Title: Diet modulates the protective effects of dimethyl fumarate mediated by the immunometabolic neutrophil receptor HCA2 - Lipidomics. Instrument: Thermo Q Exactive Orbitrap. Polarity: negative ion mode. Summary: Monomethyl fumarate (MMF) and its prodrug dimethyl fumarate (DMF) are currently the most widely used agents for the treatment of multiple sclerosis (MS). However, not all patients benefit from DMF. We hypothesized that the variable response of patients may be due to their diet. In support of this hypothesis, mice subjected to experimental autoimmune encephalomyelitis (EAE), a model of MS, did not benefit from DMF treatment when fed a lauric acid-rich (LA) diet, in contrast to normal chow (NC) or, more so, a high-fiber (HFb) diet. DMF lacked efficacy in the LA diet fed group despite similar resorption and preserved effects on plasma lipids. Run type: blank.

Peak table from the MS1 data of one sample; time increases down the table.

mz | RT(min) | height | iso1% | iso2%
729.476 | 30.30 | 2.0e4 | - | -
1166.790 | 30.32 | 2.2e4 | - | -
971.830 | 30.32 | 2.2e4 | - | -
595.860 | 30.32 | 1.9e4 | - | -
1389.206 | 30.32 | 1.9e4 | - | -
712.890 | 30.32 | 1.8e4 | - | -
954.807 | 30.32 | 1.8e4 | - | -
682.858 | 30.32 | 1.7e4 | - | -
1239.021 | 30.34 | 2.8e4 | - | -
840.791 | 30.34 | 2.3e4 | - | -
647.861 | 30.34 | 1.9e4 | - | -
965.823 | 30.34 | 1.8e4 | - | -
740.848 | 30.34 | 1.8e4 | - | -
1365.974 | 30.34 | 1.7e4 | - | -
699.479 | 30.34 | 1.6e4 | - | -
719.860 | 30.36 | 2.7e4 | - | -
674.726 | 30.36 | 2.1e4 | - | -
1051.776 | 30.36 | 2.1e4 | - | -
916.852 | 30.36 | 1.7e4 | - | -
685.866 | 30.36 | 1.6e4 | - | -
1192.756 | 30.39 | 2.3e4 | - | -
688.741 | 30.39 | 2.3e4 | - | -
760.779 | 30.39 | 2.2e4 | - | -
651.366 | 30.39 | 2.0e4 | - | -
572.852 | 30.39 | 2.0e4 | - | -
579.873 | 30.39 | 1.9e4 | - | -
692.874 | 30.39 | 1.8e4 | - | -
840.634 | 30.39 | 1.7e4 | - | -
731.835 | 30.39 | 1.7e4 | - | -
1333.142 | 30.41 | 2.4e4 | - | -
750.845 | 30.41 | 2.2e4 | - | -
1194.994 | 30.41 | 2.1e4 | - | -
778.493 | 30.41 | 2.1e4 | - | -
1394.716 | 30.43 | 2.5e4 | - | -
848.865 | 30.43 | 1.9e4 | - | -
804.817 | 30.43 | 1.6e4 | - | -
821.841 | 30.45 | 2.8e4 | - | -
1150.798 | 30.45 | 2.4e4 | - | -
936.343 | 30.45 | 2.0e4 | - | -
673.744 | 30.45 | 2.0e4 | - | -
812.567 | 30.45 | 1.8e4 | - | -
1283.788 | 30.47 | 2.7e4 | - | -
1173.799 | 30.47 | 2.5e4 | - | -
1008.781 | 30.47 | 2.5e4 | - | -
780.877 | 30.47 | 2.5e4 | - | -
1101.798 | 30.47 | 2.2e4 | - | -
712.890 | 30.47 | 1.9e4 | - | -
835.856 | 30.47 | 1.9e4 | - | -
1182.722 | 30.47 | 1.9e4 | - | -
639.857 | 30.47 | 1.8e4 | - | -
860.567 | 30.47 | 1.6e4 | - | -
1039.817 | 30.50 | 2.7e4 | - | -
1240.023 | 30.50 | 2.5e4 | - | -
1353.750 | 30.50 | 2.5e4 | - | -
718.445 | 30.50 | 2.3e4 | - | -
836.888 | 30.50 | 2.0e4 | - | -
669.368 | 30.50 | 2.0e4 | - | -
753.853 | 30.52 | 2.7e4 | - | -
604.872 | 30.52 | 2.4e4 | - | -
453.904 | 30.52 | 2.2e4 | - | -
987.068 | 30.52 | 1.9e4 | - | -
785.574 | 30.52 | 1.5e4 | - | -
991.810 | 30.55 | 2.4e4 | - | -
876.868 | 30.55 | 1.4e4 | - | -
810.863 | 30.57 | 2.5e4 | - | -
1059.795 | 30.57 | 2.0e4 | - | -
1005.824 | 30.57 | 2.0e4 | - | -
818.553 | 30.59 | 2.7e4 | - | -
636.828 | 30.59 | 2.5e4 | - | -
910.677 | 30.59 | 2.4e4 | - | -
1202.783 | 30.59 | 2.4e4 | - | -
845.588 | 30.59 | 2.0e4 | - | -
937.837 | 30.59 | 1.8e4 | - | -
1140.303 | 30.59 | 1.5e4 | - | -
1270.769 | 30.61 | 2.4e4 | - | -
1194.995 | 30.61 | 2.2e4 | - | -
851.824 | 30.61 | 1.8e4 | - | -
896.837 | 30.64 | 2.3e4 | - | -
634.889 | 30.64 | 2.0e4 | - | -
723.434 | 30.64 | 1.6e4 | - | -
735.460 | 30.66 | 2.7e4 | - | -
919.810 | 30.66 | 2.1e4 | - | -
600.854 | 30.70 | 2.6e4 | - | -
674.725 | 30.72 | 2.7e4 | - | -
311.202 | 30.74 | 2.1e4 | - | -
986.878 | 30.74 | 2.1e4 | - | -
752.460 | 30.74 | 2.0e4 | - | -
900.839 | 30.74 | 1.7e4 | - | -
783.105 | 30.74 | 1.6e4 | - | -
900.648 | 30.76 | 2.8e4 | - | -
684.747 | 30.76 | 2.5e4 | - | -
594.883 | 30.76 | 2.3e4 | - | -
970.339 | 30.76 | 2.0e4 | - | -
1156.930 | 30.76 | 1.9e4 | - | -
692.447 | 30.76 | 1.8e4 | - | -
480.954 | 30.76 | 1.7e4 | - | -
1285.765 | 30.79 | 2.8e4 | - | -
908.779 | 30.79 | 2.5e4 | - | -
896.755 | 30.79 | 2.3e4 | - | -
669.369 | 30.79 | 2.0e4 | - | -
